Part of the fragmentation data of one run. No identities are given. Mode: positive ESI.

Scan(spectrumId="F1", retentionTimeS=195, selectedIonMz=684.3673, mz=[70.060, 84.039, 110.068, 129.101, 136.073, 155.087, 187.144, 215.139, 217.081, 227.101, 230.115, 239.111, 243.107, 266.120, 297.157, 314.183, 324.170, 325.153, 342.175, 343.180, 455.260, 484.276], intensity=[14, 18, 29, 20, 13, 13, 100, 49, 14, 14, 51, 13, 27, 15, 28, 15, 13, 15, 45, 18, 14, 15])

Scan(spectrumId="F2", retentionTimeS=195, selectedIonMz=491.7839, mz=[70.060, 84.040, 86.092, 102.051, 110.068, 120.077, 129.100, 142.120, 147.111, 169.095, 183.148, 187.143, 197.128, 203.102, 211.144, 215.138, 231.098, 244.165, 325.188, 326.179, 341.183, 358.210], intensity=[32, 15, 100, 14, 18, 13, 27, 17, 18, 17, 41, 32, 35, 25, 26, 19, 25, 82, 38, 13, 15, 29])

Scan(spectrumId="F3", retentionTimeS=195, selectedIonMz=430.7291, mz=[70.060, 86.092, 112.082, 115.084, 120.062, 120.079, 129.100, 141.100, 156.100, 183.112, 184.097, 197.103, 201.123, 202.126, 229.118, 255.109, 268.141, 285.168, 312.130, 328.209, 383.169, 400.195], intensity=[10, 39, 6, 5, 5, 6, 15, 10, 18, 10, 6, 10, 100, 9, 11, 7, 7, 5, 9, 6, 8, 10])

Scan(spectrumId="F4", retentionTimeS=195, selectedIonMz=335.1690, mz=[70.060, 84.077, 86.092, 104.049, 107.044, 110.067, 119.046, 120.077, 129.099, 130.083, 135.065, 136.073, 146.058, 147.110, 169.132, 206.080, 217.136, 239.113, 251.104, 278.154, 296.139, 322.152], intensity=[19, 30, 28, 27, 11, 14, 13, 11, 46, 36, 11, 100, 26, 47, 33, 15, 17, 53, 48, 26, 13, 21])

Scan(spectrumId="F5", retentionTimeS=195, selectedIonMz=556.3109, mz=[70.060, 72.075, 86.092, 110.068, 120.078, 129.100, 133.058, 136.073, 155.078, 173.094, 183.148, 186.123, 211.143, 212.103, 213.088, 213.124, 214.118, 215.138, 230.114, 231.116, 299.210, 343.198], intensity=[16, 9, 13, 8, 5, 7, 6, 12, 5, 4, 4, 10, 4, 4, 10, 4, 34, 6, 100, 9, 4, 7])

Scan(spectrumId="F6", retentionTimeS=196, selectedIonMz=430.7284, mz=[70.060, 84.039, 86.092, 88.036, 110.067, 115.083, 120.078, 129.100, 141.100, 156.097, 172.107, 183.113, 184.097, 197.103, 201.122, 202.127, 229.119, 255.108, 312.132, 328.209, 383.170, 400.197], intensity=[13, 7, 39, 7, 7, 6, 9, 12, 13, 9, 6, 9, 6, 6, 100, 13, 10, 10, 12, 6, 11, 10])

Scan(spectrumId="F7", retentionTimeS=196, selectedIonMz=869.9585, mz=[70.060, 98.054, 101.067, 127.084, 155.079, 186.123, 195.111, 226.119, 252.134, 266.147, 283.141, 297.158, 326.145, 349.187, 354.180, 354.213, 451.269, 452.273, 718.394, 851.954, 852.466, 852.963], intensity=[31, 13, 14, 58, 100, 14, 13, 43, 27, 13, 19, 24, 15, 18, 27, 18, 56, 19, 23, 26, 31, 18])

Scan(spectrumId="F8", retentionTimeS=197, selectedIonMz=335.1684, mz=[70.061, 84.040, 84.076, 86.091, 104.050, 110.068, 120.078, 129.064, 129.099, 130.083, 136.073, 146.058, 147.111, 169.133, 197.127, 206.079, 217.137, 239.114, 240.134, 251.105, 278.154, 322.154], intensity=[16, 22, 51, 39, 10, 25, 22, 12, 70, 32, 100, 20, 38, 33, 14, 11, 14, 41, 11, 39, 24, 11])

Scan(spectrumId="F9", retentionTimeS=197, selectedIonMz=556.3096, mz=[70.060, 72.076, 84.041, 84.079, 86.093, 110.068, 120.077, 129.100, 132.100, 136.073, 155.078, 173.090, 186.123, 201.122, 207.113, 212.103, 213.084, 214.118, 215.139, 230.113, 231.114, 279.137], intensity=[26, 27, 12, 10, 43, 25, 14, 21, 10, 21, 13, 12, 25, 13, 13, 12, 14, 41, 31, 100, 12, 12])

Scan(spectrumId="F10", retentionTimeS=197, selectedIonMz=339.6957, mz=[70.060, 72.074, 84.040, 84.077, 86.093, 102.051, 110.067, 112.088, 115.082, 116.067, 120.078, 129.099, 130.083, 136.072, 147.110, 155.081, 157.107, 191.118, 215.136, 219.150, 226.119, 262.143], intensity=[13, 6, 6, 27, 13, 8, 15, 5, 4, 9, 100, 76, 5, 12, 4, 5, 6, 4, 5, 7, 10, 4])

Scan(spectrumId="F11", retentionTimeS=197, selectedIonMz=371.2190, mz=[70.060, 84.040, 84.077, 86.092, 110.067, 120.078, 129.062, 129.100, 130.061, 132.099, 136.073, 147.109, 167.080, 173.125, 175.118, 186.124, 195.078, 197.130, 213.086, 229.155, 272.133, 358.187], intensity=[38, 61, 55, 99, 27, 38, 23, 100, 25, 37, 21, 24, 30, 63, 29, 22, 30, 28, 35, 43, 32, 26])

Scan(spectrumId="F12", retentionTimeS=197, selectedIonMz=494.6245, mz=[70.060, 84.040, 84.076, 86.092, 110.068, 120.079, 129.100, 136.073, 169.096, 185.054, 187.104, 187.143, 195.086, 197.129, 202.083, 215.139, 231.097, 244.165, 263.140, 264.137, 325.186, 456.292], intensity=[57, 23, 21, 76, 55, 23, 62, 30, 20, 23, 21, 24, 21, 21, 26, 16, 20, 39, 100, 17, 19, 20])

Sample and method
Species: Homo sapiens
Instrument: maXis
Preparation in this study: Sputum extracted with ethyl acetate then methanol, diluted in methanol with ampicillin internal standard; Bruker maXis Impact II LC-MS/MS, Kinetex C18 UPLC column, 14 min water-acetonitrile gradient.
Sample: material: sputum; clinical group: cystic fibrosis; extract: ethyl acetate and methanol; method: Bruker maXis Impact II, C18 reversed-phase LC-MS/MS
Data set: Longitudinal CF Sputum Samples
Keywords: Cystic Fibrosis
